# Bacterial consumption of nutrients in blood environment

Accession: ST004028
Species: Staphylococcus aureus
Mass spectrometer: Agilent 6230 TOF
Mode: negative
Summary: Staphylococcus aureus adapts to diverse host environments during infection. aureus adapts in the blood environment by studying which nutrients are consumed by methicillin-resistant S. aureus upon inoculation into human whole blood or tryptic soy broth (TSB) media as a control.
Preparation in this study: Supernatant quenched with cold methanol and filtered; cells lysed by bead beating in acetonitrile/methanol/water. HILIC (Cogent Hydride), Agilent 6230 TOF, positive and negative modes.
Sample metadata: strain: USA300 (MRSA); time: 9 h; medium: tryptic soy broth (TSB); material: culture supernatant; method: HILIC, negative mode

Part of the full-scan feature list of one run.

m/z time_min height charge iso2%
642.302 4.56 1.0e4 - -
252.115 4.56 9.5e3 - -
310.104 4.56 9.4e3 - -
618.308 4.56 8.0e3 - -
236.090 4.56 7.1e3 - -
775.216 4.56 6.6e3 - -
542.298 4.56 5.9e3 - -
691.238 4.58 2.9e4 1 -
932.233 4.58 2.3e4 1 -
357.131 4.58 2.2e4 - -
381.183 4.58 2.0e4 - -
781.400 4.58 1.6e4 1 -
290.129 4.58 1.1e4 - -
307.089 4.58 9.6e3 - -
503.257 4.58 7.4e3 - -
182.034 4.58 5.4e3 - -
398.165 4.60 1.8e4 - -
758.249 4.60 1.6e4 1 -
480.242 4.60 1.3e4 - -
531.230 4.60 1.3e4 - -
320.146 4.60 1.1e4 - -
491.227 4.60 8.8e3 - -
456.108 4.60 6.2e3 - -
171.064 4.60 5.8e3 - -
549.252 4.60 5.5e3 - -
600.297 4.60 5.5e3 - -
390.174 4.61 2.2e4 - -
407.185 4.61 1.6e4 - -
355.126 4.61 1.4e4 - -
753.237 4.61 1.0e4 - -
557.268 4.61 8.6e3 - -
494.231 4.61 8.3e3 - -
798.405 4.61 7.2e3 - -
532.257 4.61 7.1e3 - -
534.286 4.61 6.8e3 - -
302.081 4.63 4.8e4 - -
455.213 4.63 4.6e4 - -
405.205 4.63 1.2e4 - -
662.259 4.63 1.1e4 - -
459.238 4.63 1.1e4 - -
495.225 4.63 9.8e3 - -
575.324 4.63 8.1e3 - -
732.386 4.63 7.7e3 - -
438.213 4.63 6.8e3 - -
386.151 4.65 2.0e4 - -
304.078 4.65 1.6e4 - -
589.316 4.65 7.8e3 - -
432.160 4.65 7.4e3 - -
311.157 4.65 7.4e3 - -
783.100 4.65 6.1e3 - -
503.247 4.65 5.6e3 - -
286.948 4.65 5.3e3 - -
412.172 4.66 4.7e4 - -
427.181 4.66 1.3e4 - -
434.156 4.66 1.1e4 - -
491.218 4.66 8.8e3 - -
541.251 4.66 7.5e3 - -
1021.613 4.66 7.0e3 - -
354.128 4.68 4.4e4 - -
703.158 4.68 4.2e4 1 -
186.017 4.68 2.7e4 - -
275.122 4.68 1.9e4 - -
464.231 4.68 1.6e4 - -
404.202 4.68 1.4e4 - -
359.053 4.68 1.4e4 - -
423.210 4.68 1.3e4 - -
313.076 4.68 1.2e4 - -
319.117 4.68 1.0e4 - -
188.017 4.68 9.4e3 - -
572.287 4.68 8.0e3 - -
150.041 4.68 7.7e3 - -
621.218 4.68 5.3e3 - -
311.097 4.70 2.1e4 - -
725.141 4.70 1.7e4 1 -
384.148 4.70 1.1e4 - -
130.086 4.70 9.3e3 - -
845.272 4.70 6.6e3 - -
360.174 4.71 1.7e4 - -
490.183 4.71 1.6e4 - -
395.162 4.71 1.6e4 - -
258.021 4.71 7.0e3 - -
468.218 4.71 6.8e3 - -
351.070 4.71 6.6e3 - -
146.922 4.71 6.1e3 - -
632.296 4.73 4.7e4 - -
311.047 4.73 2.7e4 - -
365.164 4.73 2.4e4 - -
360.169 4.73 1.6e4 - -
413.169 4.73 1.2e4 - -
524.246 4.73 1.2e4 - -
365.107 4.75 2.9e4 - -
465.242 4.75 2.7e4 - -
341.121 4.75 9.1e3 - -
291.107 4.75 7.4e3 - -
247.968 4.75 6.8e3 - -
204.971 4.75 6.5e3 - -
442.184 4.76 2.2e4 - -
299.081 4.76 7.8e3 - -
488.260 4.78 2.9e4 - -
423.203 4.78 1.6e4 - -
466.139 4.78 1.5e4 - -
335.088 4.78 1.3e4 - -
285.000 4.78 8.9e3 - -
479.134 4.78 8.5e3 - -
494.223 4.78 7.3e3 - -
468.136 4.78 7.0e3 - -
329.028 4.81 1.7e4 - -
808.302 4.81 1.5e4 - -
303.008 4.81 1.3e4 - -
249.086 4.83 3.9e4 - -
387.184 4.83 3.9e4 - -
586.268 4.83 3.8e4 1 -
261.041 4.83 3.2e4 - -
403.114 4.83 2.7e4 - -
294.118 4.83 2.4e4 - -
487.115 4.83 2.0e4 - -
607.217 4.83 1.9e4 - -
752.404 4.83 1.4e4 - -
498.145 4.83 1.3e4 - -
541.153 4.83 1.1e4 - -
667.365 4.83 1.0e4 - -
625.286 4.83 1.0e4 - -
407.047 4.83 8.8e3 - -
652.328 4.83 8.6e3 - -
600.302 4.83 7.3e3 - -
765.337 4.83 6.1e3 - -
180.065 4.85 4.8e4 - -
219.077 4.85 2.1e4 - -
272.122 4.85 2.1e4 - -
478.211 4.85 1.7e4 - -
531.216 4.85 1.2e4 - -
275.118 4.85 1.1e4 - -
766.501 4.85 9.5e3 - -
327.123 4.86 3.8e4 - -
455.223 4.86 3.8e4 - -
390.180 4.86 3.4e4 - -
475.241 4.86 3.0e4 - -
275.071 4.86 2.6e4 - -
560.311 4.86 2.3e4 - -
505.228 4.86 2.1e4 - -
458.197 4.86 2.0e4 - -
320.153 4.86 1.8e4 - -
506.251 4.86 1.7e4 - -
513.235 4.86 1.6e4 - -
520.269 4.86 1.4e4 - -
518.300 4.86 1.3e4 - -
385.239 4.86 1.2e4 - -
606.302 4.86 1.2e4 - -
638.329 4.86 1.1e4 - -
220.072 4.86 1.1e4 - -
620.304 4.86 1.1e4 - -
480.233 4.86 1.1e4 - -
622.315 4.86 9.9e3 - -
598.285 4.86 9.1e3 - -
659.372 4.86 8.4e3 - -
686.383 4.86 7.2e3 - -
257.068 4.88 4.5e4 - -
269.109 4.88 4.5e4 - -
749.355 4.88 4.4e4 - -
465.242 4.88 4.3e4 - -
523.239 4.88 4.2e4 - -
627.402 4.88 4.1e4 1 -
451.234 4.88 4.0e4 - -
456.231 4.88 3.9e4 - -
221.091 4.88 3.8e4 - -
479.252 4.88 3.7e4 - -
410.242 4.88 3.2e4 - -
202.116 4.88 3.0e4 - -
430.177 4.88 2.9e4 - -
386.143 4.88 2.9e4 - -
238.097 4.88 2.8e4 - -
403.217 4.88 2.7e4 - -
467.229 4.88 2.6e4 - -
493.234 4.88 2.5e4 - -
353.165 4.88 2.4e4 - -
255.058 4.88 2.4e4 - -
501.240 4.88 2.3e4 - -
216.083 4.88 2.3e4 - -
417.205 4.88 2.3e4 - -
270.096 4.88 2.3e4 - -
524.339 4.88 2.2e4 - -
287.077 4.88 2.2e4 - -
539.140 4.88 2.1e4 - -
483.221 4.88 2.1e4 - -
495.211 4.88 2.0e4 - -
405.220 4.88 1.9e4 - -
232.058 4.88 1.9e4 - -
180.972 4.88 1.9e4 - -
645.365 4.88 1.8e4 - -
596.286 4.88 1.7e4 - -
524.261 4.88 1.7e4 - -
529.260 4.88 1.5e4 - -
499.227 4.88 1.4e4 - -
436.221 4.88 1.3e4 - -
597.287 4.88 1.2e4 - -
614.304 4.88 1.1e4 - -
756.473 4.88 9.9e3 - -
726.463 4.88 9.7e3 - -
500.269 4.88 9.5e3 - -
803.433 4.88 9.0e3 - -
640.324 4.88 8.3e3 - -
694.445 4.88 8.1e3 - -
419.196 4.88 7.0e3 - -
660.284 4.88 7.0e3 - -
232.120 4.90 4.3e4 - -
345.125 4.90 3.6e4 - -
341.130 4.90 1.8e4 - -
495.292 4.90 1.2e4 - -
781.517 4.91 2.2e4 - -
316.044 4.91 1.5e4 - -
543.256 4.91 1.1e4 - -
372.141 4.91 9.8e3 - -
503.283 4.93 3.7e4 1 -
356.069 4.93 1.7e4 - -
617.282 4.93 1.4e4 - -
579.320 4.95 4.2e4 - -
430.232 4.95 3.8e4 - -
248.056 4.95 2.7e4 - -
613.309 4.95 2.2e4 - -
718.413 4.95 2.2e4 - -
585.282 4.95 2.0e4 - -
592.303 4.95 1.8e4 - -
566.285 4.95 1.7e4 - -
218.041 4.95 1.6e4 - -
618.319 4.95 1.3e4 - -
432.186 4.95 1.1e4 - -
655.363 4.95 1.1e4 - -
672.391 4.95 1.1e4 - -
653.345 4.95 1.1e4 - -
611.283 4.95 9.9e3 - -
651.343 4.95 9.4e3 - -
507.251 4.96 3.9e4 1 65
443.249 4.96 3.8e4 - -
407.191 4.96 3.6e4 - -
574.347 4.96 3.4e4 - -
424.125 4.96 3.2e4 - -
547.300 4.96 2.7e4 - -
469.226 4.96 2.3e4 - -
319.112 4.96 2.2e4 - -
548.297 4.96 2.2e4 - -
719.420 4.96 2.1e4 - -
696.427 4.96 1.9e4 - -
685.386 4.96 1.8e4 - -
606.312 4.96 1.7e4 - -
513.238 4.96 1.6e4 - -
480.221 4.96 1.5e4 - -
601.254 4.96 1.5e4 - -
512.257 4.96 1.4e4 - -
782.415 4.96 1.3e4 - -
605.320 4.96 1.2e4 - -
577.301 4.96 1.2e4 - -
521.234 4.96 1.2e4 - -
555.251 4.96 1.1e4 - -
537.231 4.96 1.1e4 - -
703.388 4.96 1.0e4 - -
484.227 4.96 1.0e4 - -
594.300 4.96 1.0e4 - -
675.365 4.96 9.3e3 - -
776.453 4.98 4.3e4 1 -
384.154 4.98 4.2e4 - -
735.392 4.98 3.8e4 1 -
572.291 4.98 3.3e4 - -
402.159 4.98 3.2e4 - -
517.340 4.98 2.7e4 - -
479.238 4.98 2.7e4 - -
604.309 4.98 2.1e4 - -
529.253 4.98 1.9e4 - -
610.298 4.98 1.9e4 - -
458.188 4.98 1.6e4 - -
603.361 4.98 1.4e4 - -
494.242 4.98 1.1e4 - -
450.227 4.98 1.0e4 - -
535.252 4.98 9.8e3 - -
571.269 4.98 9.4e3 - -
370.151 5.00 4.2e4 - -
230.011 5.00 4.0e4 - -
538.355 5.00 2.4e4 - -
381.175 5.00 1.9e4 - -
461.082 5.00 1.6e4 - -
387.122 5.00 1.5e4 - -
303.086 5.00 1.5e4 - -
176.089 5.00 1.4e4 - -
729.277 5.00 1.1e4 - -
621.196 5.01 3.0e4 - -
313.094 5.01 2.2e4 - -
130.086 5.01 2.1e4 - -
166.062 5.01 1.8e4 - -
250.101 5.01 1.7e4 - -
228.142 5.01 1.7e4 - -
659.254 5.01 1.6e4 - -
655.176 5.01 1.6e4 - -
396.034 5.01 1.4e4 - -
592.128 5.01 1.4e4 - -
670.162 5.01 1.2e4 - -
180.972 5.01 1.1e4 - -
667.382 5.01 9.0e3 - -
299.048 5.03 4.7e4 - -
346.074 5.03 4.4e4 - -
308.110 5.03 4.1e4 - -
669.394 5.03 4.0e4 - -
270.143 5.03 2.9e4 - -
382.178 5.03 2.8e4 - -
251.106 5.03 2.8e4 - -
613.386 5.03 2.7e4 1 -
137.034 5.03 2.5e4 - -
533.296 5.03 2.2e4 - -
173.011 5.03 2.1e4 - -
511.238 5.03 2.1e4 - -
398.156 5.03 2.0e4 - -
626.296 5.03 1.8e4 - -
541.141 5.03 1.8e4 - -
291.116 5.03 1.7e4 - -
306.115 5.03 1.7e4 - -
348.072 5.03 1.7e4 - -
250.103 5.03 1.6e4 - -
183.039 5.03 1.4e4 - -
636.321 5.03 1.3e4 - -
550.352 5.03 1.2e4 - -
274.105 5.03 1.2e4 - -
200.028 5.03 9.7e3 - -
765.347 5.03 9.0e3 - -
355.138 5.05 4.0e4 - -
440.196 5.05 3.8e4 - -
491.236 5.05 3.6e4 - -
467.218 5.05 3.0e4 - -
251.028 5.05 2.9e4 - -
310.100 5.05 2.8e4 - -
202.071 5.05 2.2e4 - -
483.207 5.05 1.7e4 - -
219.080 5.05 1.7e4 - -
184.020 5.05 1.6e4 - -
628.295 5.05 1.3e4 - -
439.286 5.05 1.2e4 - -
320.143 5.05 1.1e4 - -
614.297 5.05 9.9e3 - -
273.139 5.05 9.4e3 - -
803.434 5.05 8.2e3 - -
389.180 5.06 4.5e4 - -
505.237 5.06 4.4e4 - -
538.264 5.06 3.8e4 - -
495.207 5.06 3.6e4 - -
572.301 5.06 3.0e4 - -
671.395 5.06 2.6e4 - -
246.026 5.06 2.6e4 - -
194.048 5.06 2.1e4 - -
174.076 5.06 1.8e4 - -
550.267 5.06 1.8e4 - -
705.227 5.06 1.6e4 - -
496.308 5.06 1.5e4 - -
631.354 5.06 1.4e4 - -
612.288 5.06 1.3e4 - -
608.292 5.06 1.2e4 - -
176.055 5.06 1.2e4 - -
494.235 5.06 9.5e3 - -
653.352 5.06 8.4e3 - -
565.275 5.06 8.2e3 - -
652.327 5.06 8.2e3 - -
439.199 5.08 3.8e4 - -
497.220 5.08 3.8e4 - -
617.379 5.08 3.7e4 1 -
331.113 5.08 3.7e4 - -
260.038 5.08 3.4e4 - -
790.296 5.08 3.2e4 1 -
558.307 5.08 3.0e4 - -
417.213 5.08 2.7e4 - -
506.249 5.08 2.4e4 - -
524.252 5.08 2.2e4 - -
280.107 5.08 2.2e4 - -
486.260 5.08 2.1e4 - -
88.040 5.08 2.0e4 - -
705.352 5.08 2.0e4 - -
623.337 5.08 2.0e4 - -
594.276 5.08 1.9e4 - -
172.020 5.08 1.9e4 - -
719.373 5.08 1.8e4 1 -
591.322 5.08 1.8e4 - -
808.312 5.08 1.5e4 - -
500.282 5.08 1.5e4 - -
746.408 5.08 1.4e4 - -
536.269 5.08 1.4e4 - -
689.365 5.08 1.4e4 - -
559.298 5.08 1.2e4 - -
609.314 5.08 1.2e4 - -
752.392 5.08 1.2e4 - -
804.416 5.08 1.0e4 - -
692.379 5.08 9.7e3 - -
102.055 5.08 8.2e3 - -
392.113 5.10 4.4e4 - -
518.312 5.10 3.6e4 - -
516.271 5.10 3.2e4 - -
629.352 5.10 3.0e4 - -
492.248 5.10 2.2e4 - -
677.360 5.10 2.0e4 1 -
464.234 5.10 2.0e4 - -
476.227 5.10 1.8e4 - -
526.315 5.10 1.6e4 - -
659.350 5.10 1.5e4 - -
707.351 5.10 1.1e4 - -
679.343 5.10 8.6e3 - -
562.296 5.11 3.9e4 1 57
